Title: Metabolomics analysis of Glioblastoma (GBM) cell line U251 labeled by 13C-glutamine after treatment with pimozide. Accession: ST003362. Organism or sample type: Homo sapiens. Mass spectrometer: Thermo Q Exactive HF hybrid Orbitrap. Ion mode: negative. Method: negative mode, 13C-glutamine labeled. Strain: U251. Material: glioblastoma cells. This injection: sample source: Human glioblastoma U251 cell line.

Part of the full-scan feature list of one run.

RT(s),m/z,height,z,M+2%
429,432.042,2.1e5,-,-
429,591.985,2.1e5,-,-
429,240.678,1.6e5,-,-
429,495.971,7.7e5,1,-
429,577.971,4.1e5,-,-
429,156.028,3.1e5,-,-
429,196.993,2.8e5,-,-
429,292.003,3.1e5,-,-
430,213.082,1.4e5,-,-
430,278.996,2.1e5,-,-
431,222.062,1.7e5,-,-
431,161.045,3.6e5,-,-
431,210.962,2.6e5,-,-
432,348.936,1.4e5,-,-
432,700.890,1.7e5,-,-
432,254.926,2.7e5,-,-
432,416.923,1.5e5,-,-
432,394.935,1.5e5,-,-
433,304.965,2.3e5,-,-
433,326.947,1.4e5,-,-
433,236.978,6.3e5,-,-
434,168.991,5.6e5,-,-
434,96.969,4.7e5,-,-
434,657.954,1.5e5,-,-
434,671.969,1.8e5,-,-
434,603.983,3.0e5,-,-
435,551.968,1.3e5,-,-
435,439.977,1.2e6,-,-
435,521.979,8.9e5,1,-
435,507.964,5.1e5,-,-
435,390.000,2.1e5,-,-
435,575.951,1.9e5,-,-
435,550.012,1.6e5,-,-
435,617.998,1.3e5,-,-
435,468.008,6.2e5,1,-
435,387.114,6.2e5,-,-
435,535.995,5.3e5,-,-
435,307.997,4.6e5,-,-
435,589.967,3.6e5,-,-
435,322.013,3.0e5,-,-
435,375.984,1.8e5,-,-
435,254.025,3.7e5,-,-
435,363.039,3.2e5,-,-
435,225.986,1.5e5,-,-
435,240.010,5.6e5,-,-
435,338.026,1.7e5,-,-
435,341.108,1.4e5,-,-
435,360.048,6.1e5,1,-
435,509.034,4.8e5,-,-
435,391.197,3.3e5,-,-
435,454.995,1.7e5,-,-
436,495.019,1.0e6,1,-
436,401.979,4.8e5,-,-
436,129.039,4.6e5,-,-
436,441.047,4.5e5,-,-
436,443.005,4.5e5,-,-
436,379.197,3.2e5,-,-
436,103.059,2.9e5,-,-
436,375.018,7.9e5,-,-
436,273.070,7.3e5,1,-
436,528.079,6.9e5,1,-
436,506.097,6.5e5,-,-
436,295.052,4.9e5,-,-
436,395.191,4.3e5,-,-
436,331.054,3.8e5,-,-
436,510.993,3.2e5,-,-
436,645.009,2.7e5,-,-
436,306.007,1.9e5,-,-
436,630.994,1.8e5,-,-
436,409.207,1.8e5,-,-
436,145.062,1.7e5,-,-
436,435.223,1.5e5,-,-
436,147.043,4.3e5,-,-
436,563.006,4.2e5,-,-
436,189.039,3.7e5,-,-
436,74.025,2.8e5,-,-
436,184.002,2.4e5,-,-
436,154.947,2.3e5,-,-
436,101.024,2.3e5,-,-
436,484.115,2.3e5,-,-
436,284.098,1.5e5,-,-
436,149.007,8.9e5,-,-
436,353.036,7.0e5,-,-
436,230.007,5.8e5,-,-
436,407.192,4.2e5,-,-
436,577.022,4.0e5,-,-
436,224.989,3.2e5,-,-
436,372.992,3.1e5,-,-
436,207.050,2.7e5,-,-
436,428.035,2.7e5,-,-
436,167.018,2.5e5,-,-
436,99.045,1.8e5,-,-
436,419.191,1.8e5,-,-
436,129.019,1.6e5,-,-
436,525.007,1.5e5,-,-
436,186.038,1.2e6,-,-
436,338.065,8.7e5,1,-
436,305.005,7.6e5,-,-
436,400.021,6.8e5,1,-
436,550.060,5.3e5,-,-
436,218.963,4.9e5,-,-
436,333.992,4.6e5,-,-
436,332.034,4.0e5,-,-
436,231.059,3.5e5,-,-
436,469.228,3.2e5,-,-
436,453.233,2.9e5,-,-
436,465.233,2.6e5,-,-
436,145.051,2.5e5,-,-
436,321.155,2.5e5,-,-
436,266.004,2.5e5,-,-
436,618.050,2.3e5,-,-
436,229.052,2.0e5,-,-
436,544.053,1.8e5,-,-
436,196.062,1.7e5,-,-
436,173.957,1.6e5,-,-
436,431.026,1.5e5,-,-
436,319.021,3.2e5,-,-
436,61.988,3.9e5,-,-
436,113.061,2.1e5,-,-
437,319.976,1.3e6,1,-
437,387.963,6.7e5,-,-
437,333.155,4.5e5,-,-
437,187.043,3.4e5,-,-
437,469.966,3.3e5,-,-
437,155.071,2.1e5,-,-
437,204.004,2.0e5,-,-
437,523.938,1.9e5,-,-
437,527.270,1.6e5,-,-
437,170.032,1.6e5,-,-
437,437.238,1.6e5,-,-
437,451.218,1.4e5,-,-
437,566.034,1.4e5,-,-
437,455.950,3.3e5,-,-
437,537.953,2.5e5,-,-
437,317.160,2.0e5,-,-
437,345.155,1.6e5,-,-
437,482.023,1.5e5,-,-
437,103.015,2.4e5,-,-
437,481.228,2.2e5,-,-
437,483.981,1.6e5,-,-
438,317.951,2.1e5,-,-
438,60.016,1.8e5,-,-
438,548.940,4.6e5,-,-
439,494.969,6.8e5,1,-
439,440.997,2.3e5,-,-
439,413.969,1.9e5,1,-
439,332.968,1.4e5,-,-
439,452.922,4.0e5,-,-
439,496.927,3.7e5,-,-
439,345.982,2.5e5,1,-
439,550.899,2.0e5,-,-
439,616.929,2.0e5,-,-
439,442.955,2.0e5,-,-
439,374.968,1.6e5,-,-
439,428.940,5.0e5,-,-
439,562.957,3.9e5,1,-
439,534.925,3.7e5,-,-
439,482.912,3.5e5,-,-
439,400.909,3.2e5,-,-
439,510.943,2.5e5,-,-
439,508.984,2.3e5,-,-
439,564.915,2.2e5,-,-
439,576.972,1.8e5,-,-
439,630.944,1.8e5,-,-
439,468.896,1.6e5,-,-
439,292.965,3.1e5,-,-
440,662.101,6.9e5,1,8
440,730.089,3.6e5,1,-
440,578.930,1.5e5,-,-
440,540.052,1.4e5,-,-
440,134.047,1.3e5,-,-
441,328.963,2.4e5,-,-
441,210.962,1.8e5,-,-
441,238.993,8.3e5,-,-
441,282.035,6.3e5,-,-
441,306.981,3.1e5,-,-
441,304.114,2.4e5,1,-
441,253.009,1.5e5,-,-
441,350.023,2.3e5,-,-
441,326.097,1.5e5,-,-
441,296.051,1.4e5,-,-
442,247.093,1.9e5,-,-
442,130.958,3.2e5,-,-
443,302.051,8.6e5,1,-
443,410.031,7.1e5,1,-
443,364.024,2.7e5,-,-
443,358.018,2.1e5,-,-
443,432.013,3.9e5,1,-
444,229.012,1.5e5,-,-
445,300.048,2.5e5,-,-
445,88.040,2.4e5,-,-
446,221.999,8.6e5,1,-
446,200.017,7.7e5,-,-
446,289.987,3.4e5,1,-
446,237.973,1.5e5,-,-
446,168.043,4.1e5,-,-
446,228.064,1.0e6,1,-
446,69.009,2.0e5,-,-
447,190.973,2.1e5,-,-
447,168.991,1.0e6,1,-
